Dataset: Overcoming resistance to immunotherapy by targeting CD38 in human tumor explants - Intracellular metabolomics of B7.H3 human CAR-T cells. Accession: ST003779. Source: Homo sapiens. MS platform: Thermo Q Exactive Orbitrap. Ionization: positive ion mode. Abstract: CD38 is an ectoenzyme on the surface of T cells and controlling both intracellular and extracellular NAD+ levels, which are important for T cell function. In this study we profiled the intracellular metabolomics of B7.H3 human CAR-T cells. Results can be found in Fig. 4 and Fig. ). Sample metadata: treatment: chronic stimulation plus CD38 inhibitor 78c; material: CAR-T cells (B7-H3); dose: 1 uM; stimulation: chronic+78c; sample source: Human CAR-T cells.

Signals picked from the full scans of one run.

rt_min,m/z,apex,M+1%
0.06,98.071,6.2e6,-
0.06,73.076,5.7e6,-
0.06,112.087,5.1e6,-
0.06,101.071,3.5e6,-
0.06,140.082,3.1e6,-
0.06,97.076,2.5e6,-
0.16,85.076,2.4e6,-
0.36,112.087,8.5e6,6
0.36,137.082,4.6e6,-
0.36,140.082,4.2e6,6
0.36,151.098,3.5e6,7
0.36,122.071,3.3e6,-
0.36,110.071,2.9e6,7
0.36,136.087,2.7e6,-
0.36,179.093,2.6e6,-
0.36,154.098,2.6e6,-
0.58,85.076,3.5e6,-
1.00,112.087,2.4e7,5
1.00,98.071,1.1e7,-
1.00,73.076,1.1e7,4
1.00,140.082,1.0e7,6
1.00,137.082,9.8e6,-
1.00,124.087,9.0e6,7
1.00,151.098,7.4e6,8
1.00,154.097,6.6e6,-
1.00,110.071,6.4e6,5
1.00,101.071,6.4e6,-
1.00,122.071,6.1e6,6
1.00,97.076,5.2e6,-
1.00,136.087,5.2e6,7
1.00,179.093,5.1e6,9
1.00,155.093,4.9e6,-
1.00,193.109,4.6e6,-
1.00,163.098,4.4e6,7
1.00,126.066,4.4e6,-
1.00,167.093,4.3e6,-
1.00,126.103,4.0e6,-
1.00,152.082,4.0e6,8
1.00,170.092,4.0e6,-
1.00,115.087,3.9e6,-
1.00,181.108,3.9e6,-
1.00,169.108,3.9e6,-
1.00,128.082,3.8e6,-
1.00,168.113,3.8e6,-
1.00,166.098,3.8e6,-
1.00,156.077,3.7e6,-
1.00,113.071,3.7e6,-
1.00,149.082,3.5e6,3
1.00,139.098,3.5e6,-
1.00,138.066,3.4e6,-
1.00,117.066,3.2e6,-
1.00,165.113,3.0e6,8
1.00,194.104,3.0e6,-
1.00,138.103,3.0e6,-
1.00,220.119,3.0e6,-
1.00,125.082,3.0e6,-
1.00,165.077,2.9e6,-
1.00,208.119,2.8e6,-
1.00,127.087,2.8e6,-
1.00,197.103,2.8e6,-
1.00,145.097,2.8e6,-
1.00,144.113,2.7e6,-
1.00,141.077,2.7e6,-
1.00,123.067,2.7e6,-
1.00,175.098,2.7e6,-
1.00,111.092,2.6e6,-
1.00,142.097,2.6e6,-
1.00,150.103,2.5e6,-
1.00,207.124,2.5e6,5
1.00,114.066,2.5e6,-
1.00,209.103,2.4e6,-
1.00,153.077,2.4e6,-
1.00,164.093,2.4e6,-
1.00,206.104,2.4e6,-
1.00,131.082,2.3e6,-
1.32,73.076,9.6e6,4
1.32,112.087,9.2e6,5
1.32,98.071,8.4e6,4
1.32,101.071,4.4e6,-
1.32,140.082,4.1e6,6
1.32,97.076,3.6e6,-
1.32,137.082,3.2e6,-
1.32,151.098,2.8e6,7
1.36,85.076,2.4e6,-
1.59,112.087,6.3e6,-
1.59,73.076,5.7e6,-
1.59,98.071,5.2e6,-
1.59,101.071,3.4e6,-
1.59,137.082,2.6e6,-
1.59,904.591,2.5e6,52
1.61,654.332,7.6e6,37
1.63,760.585,2.2e7,48
1.63,786.601,2.0e7,47
1.63,810.600,1.3e7,50
1.63,808.585,1.1e7,50
1.63,782.569,8.1e6,47
1.63,794.605,7.2e6,50
1.63,732.554,5.8e6,44
1.63,834.601,4.9e6,55
1.63,768.589,4.1e6,41
1.63,750.543,4.0e6,46
1.63,836.615,3.9e6,49
1.63,792.590,3.9e6,53
1.63,806.570,3.4e6,47
1.63,766.574,3.4e6,52
1.63,768.553,2.9e6,43
1.63,752.558,2.6e6,49
1.63,832.586,2.5e6,56
1.65,758.569,6.9e6,51
1.65,784.584,5.4e6,52
1.65,746.606,3.8e6,49
1.65,724.528,3.2e6,46
1.71,119.086,6.2e6,-
1.71,628.183,4.5e6,-
1.73,393.286,1.3e7,23
1.73,703.575,7.6e6,45
1.75,415.212,7.0e7,27
1.75,149.060,5.4e7,-
1.75,376.259,5.4e6,25
1.75,460.270,3.8e6,28
1.75,85.076,3.4e6,-
1.75,327.253,2.5e6,20
1.77,432.238,3.1e7,27
1.77,352.160,2.5e6,14
1.77,536.213,2.4e6,31
1.79,119.086,6.9e6,10
1.79,281.138,3.3e6,17
1.82,149.060,6.2e7,10
1.82,315.123,1.8e7,19
1.82,437.194,3.6e6,26
1.84,332.149,1.5e7,19
1.84,218.139,1.0e7,11
1.84,106.014,4.1e6,-
1.84,118.065,3.8e6,11
1.84,162.076,3.4e6,-
1.84,387.193,2.5e6,24
1.86,163.076,4.2e6,11
1.86,337.105,3.9e6,20
1.96,228.196,3.0e6,16
1.96,180.066,2.5e6,11
1.98,225.196,3.4e6,14
1.98,211.097,2.9e6,-
1.98,251.185,2.8e6,15
2.00,160.043,1.7e7,6
2.00,73.076,4.4e6,-
2.00,86.097,4.1e6,-
2.00,98.071,3.3e6,-
2.02,335.106,2.3e7,18
2.02,176.071,8.6e6,11
2.02,357.088,8.1e6,16
2.02,85.076,4.3e6,-
2.04,274.274,1.2e7,17
2.04,245.103,6.0e6,13
2.04,220.108,3.9e6,12
2.06,343.296,4.0e6,-
2.06,252.098,2.6e6,11
2.08,309.127,2.9e6,17
2.10,226.180,4.2e6,12
2.10,244.191,2.9e6,13
2.12,228.160,7.5e7,13
2.12,193.061,4.5e6,10
2.12,170.118,3.1e6,9
2.13,151.050,1.1e7,6
2.13,232.108,5.2e6,14
2.13,326.135,3.5e6,20
2.15,249.135,7.9e7,13
2.15,230.092,4.2e6,14
2.15,271.117,3.3e6,-
2.15,251.175,2.7e6,16
2.15,231.124,2.6e6,-
2.15,190.098,2.4e6,-
2.17,190.119,6.3e6,-
2.17,212.101,5.1e6,-
2.17,248.103,3.2e6,14
2.19,167.082,7.6e7,-
2.19,247.119,7.5e6,14
2.19,183.077,6.8e6,10
2.19,250.119,6.6e6,12
2.19,325.103,5.4e6,14
2.19,197.129,4.7e6,-
2.19,302.196,3.3e6,-
2.19,405.141,3.3e6,16
2.19,265.130,2.5e6,12
2.21,192.160,2.7e7,10
2.21,112.087,1.4e7,5
2.21,239.149,8.5e6,10
2.21,137.082,6.9e6,-
2.21,73.076,6.1e6,-
2.21,140.082,5.9e6,-
2.21,151.098,4.6e6,-
2.21,98.071,4.5e6,-
2.21,154.098,3.9e6,-
2.21,136.087,3.6e6,-
2.21,122.071,3.3e6,-
2.21,123.067,3.3e6,-
2.21,179.093,3.2e6,-
2.21,163.098,3.0e6,-
2.21,110.071,2.9e6,-
2.21,208.119,2.8e6,-
2.21,193.109,2.8e6,-
2.21,175.098,2.7e6,-
2.21,149.082,2.7e6,-
2.21,164.082,2.6e6,-
2.21,155.093,2.6e6,-
2.21,220.120,2.4e6,-
2.21,169.109,2.4e6,-
2.21,181.109,2.4e6,-
2.21,217.120,2.3e6,-
2.23,104.107,6.5e6,-
2.27,178.098,8.7e6,11
2.31,239.066,5.0e7,11
2.31,195.123,1.6e7,9
2.31,208.108,4.0e6,-
2.33,169.061,2.6e6,9
2.42,114.092,6.5e6,6
2.42,195.077,5.4e6,9
2.42,206.093,3.6e6,10
2.44,167.082,7.9e7,9
2.46,264.108,3.0e6,10
2.50,104.071,5.0e6,4
2.52,181.026,6.1e6,5
2.54,169.097,7.0e6,10
2.58,166.098,1.3e7,-
2.58,172.133,5.0e6,10
2.58,197.092,3.3e6,-
2.60,125.071,1.2e7,6
2.68,168.123,2.7e6,9
2.70,137.071,2.6e6,-
2.71,155.082,2.4e7,8
2.71,170.045,1.5e7,9
2.71,151.097,1.1e7,7
2.71,188.056,7.0e6,8
2.71,110.024,2.4e6,9
2.73,124.063,2.7e7,6
2.73,185.092,2.1e7,9
2.73,171.077,6.7e6,8
2.81,111.055,1.0e7,6
2.81,124.087,9.1e6,-
2.83,134.081,1.7e7,-
2.83,213.087,7.9e6,-
2.83,206.066,3.0e6,-
2.85,154.098,3.4e6,8
2.85,188.093,2.8e6,11
2.91,166.098,2.6e8,9
2.91,190.098,1.7e7,10
2.91,195.077,6.5e6,11
2.91,232.082,4.0e6,9
2.91,182.093,3.2e6,11
2.91,167.095,2.9e6,-
2.93,149.071,3.0e7,8
2.93,158.118,5.0e6,9
2.93,157.061,3.7e6,10
2.93,164.082,2.3e6,-
2.95,102.055,2.2e7,4
2.95,128.051,4.1e6,6
2.99,186.076,4.3e6,11
2.99,74.060,3.1e6,-
3.05,243.098,8.8e7,11
3.05,134.081,6.6e7,0
3.05,123.055,1.1e7,7
3.05,124.087,2.6e6,-
3.07,83.060,5.7e6,-
3.07,135.085,4.3e6,-
3.07,201.087,2.8e6,11
3.10,73.076,6.0e6,-
3.10,112.087,5.9e6,-
3.10,140.082,4.9e6,6
3.10,98.071,4.7e6,-
3.10,101.071,3.7e6,-
3.10,137.082,2.5e6,-
3.14,200.056,8.0e6,9
3.14,246.170,7.2e6,13
3.14,188.080,6.5e6,8
3.14,90.055,5.4e6,4
3.16,141.066,9.9e6,7
3.20,192.087,7.4e7,8
3.24,120.066,2.5e7,5
3.24,83.060,7.3e6,-
3.24,216.050,3.5e6,10
3.24,156.066,2.9e6,9
3.28,140.071,3.4e6,-
3.30,73.076,1.5e7,-
3.30,112.087,1.1e7,-
3.30,113.071,1.0e7,6
3.30,98.071,9.1e6,-
3.30,184.108,7.1e6,8
3.30,97.076,4.8e6,-
3.30,83.060,4.7e6,-
3.30,136.087,4.1e6,9
3.30,101.071,4.0e6,-
3.30,137.082,3.7e6,-
3.30,154.098,2.9e6,-
3.30,151.098,2.6e6,-
3.34,232.082,1.0e7,9
3.36,187.072,8.5e6,8
3.40,83.060,5.0e6,-
3.40,112.087,4.9e6,-
3.40,137.082,2.5e6,-
3.42,288.119,5.8e6,12
3.42,85.076,2.4e6,-
3.44,301.103,2.3e6,14
3.45,326.125,2.6e6,13
3.51,186.096,3.7e6,-
3.55,222.097,7.0e6,9
3.57,185.092,4.3e7,-
3.57,169.061,1.3e7,8
3.59,124.087,8.0e6,7
3.59,184.061,5.7e6,9
3.61,202.071,1.0e7,8
3.63,112.087,8.7e6,-
3.63,140.082,4.7e6,-
3.63,137.082,4.5e6,-
3.63,73.076,4.4e6,-
3.63,98.071,4.2e6,-
3.63,151.098,2.9e6,-
3.63,154.098,2.9e6,-
3.63,122.071,2.4e6,-
3.63,110.071,2.3e6,-
3.65,245.066,3.3e6,9
3.65,187.060,3.2e6,11
3.67,113.071,7.4e7,6
3.67,200.056,1.2e7,9
3.67,130.159,3.6e6,-
3.69,127.087,5.3e7,6
3.69,171.077,1.5e7,8
3.69,83.060,6.3e6,-
3.69,95.061,5.8e6,7
3.69,199.080,5.2e6,5
3.69,195.077,4.7e6,10
3.69,145.072,3.0e6,-
3.69,109.076,2.6e6,9
3.71,213.087,7.1e6,-
3.71,170.081,4.6e6,10
3.77,131.034,4.1e6,6
3.77,99.055,2.3e6,-
3.81,143.082,1.3e7,6
3.81,137.082,2.5e6,-
3.84,73.076,9.8e6,-
3.84,112.087,7.4e6,-
3.84,98.071,6.7e6,-
3.84,101.071,3.9e6,-
3.84,97.076,3.2e6,-
3.84,170.093,2.7e6,7
3.86,85.076,4.1e6,-
3.86,216.087,2.4e6,9
3.88,150.076,1.1e7,6
3.92,244.129,3.0e6,13
3.94,118.086,3.9e6,-
4.00,215.066,2.6e6,8
4.02,98.071,3.3e6,-
4.02,104.071,3.2e6,5
4.02,226.119,2.6e6,-
4.04,279.059,6.6e6,-
4.04,180.079,3.9e6,-
4.06,217.082,2.6e6,-
4.08,215.103,8.7e6,9
4.10,257.077,5.8e7,-
4.10,252.108,5.9e6,-
4.10,180.079,4.4e6,-
4.10,230.066,2.8e6,10
4.10,229.082,2.4e6,10
4.11,162.076,8.8e6,-
4.11,232.082,7.3e6,-
4.13,83.061,4.8e6,-
4.17,143.082,1.4e7,-
4.17,180.095,4.3e6,-
4.17,74.060,3.3e6,-
4.17,180.094,2.7e6,-
4.19,258.080,6.5e6,15
4.19,85.076,2.5e6,-
4.21,112.087,4.0e6,-
4.21,125.071,3.4e6,-
4.21,367.152,2.4e6,-
4.23,206.083,2.6e6,15
4.25,180.087,5.9e8,7
4.25,162.076,9.6e6,-
4.25,368.136,8.8e6,12
4.25,120.066,7.6e6,-
4.25,284.060,6.1e6,-
4.25,472.110,2.5e6,18
4.27,157.097,1.9e7,8
4.27,302.071,3.1e6,8
4.27,386.147,2.4e6,13
4.29,130.159,3.0e6,-
4.31,73.076,4.9e6,-
4.31,180.079,4.6e6,-
4.31,98.071,3.6e6,-
4.33,136.062,1.2e7,-
4.35,130.050,8.4e6,6
4.35,125.071,6.8e6,9
4.38,148.061,4.7e6,-
4.38,130.159,2.7e6,-
4.40,155.082,3.6e6,8
4.40,186.076,3.0e6,13
4.42,143.082,1.0e8,0
4.42,136.062,1.7e7,6
4.42,172.061,1.0e7,8
4.42,125.071,9.1e6,-
4.42,144.085,6.8e6,3
4.42,83.060,5.9e6,-
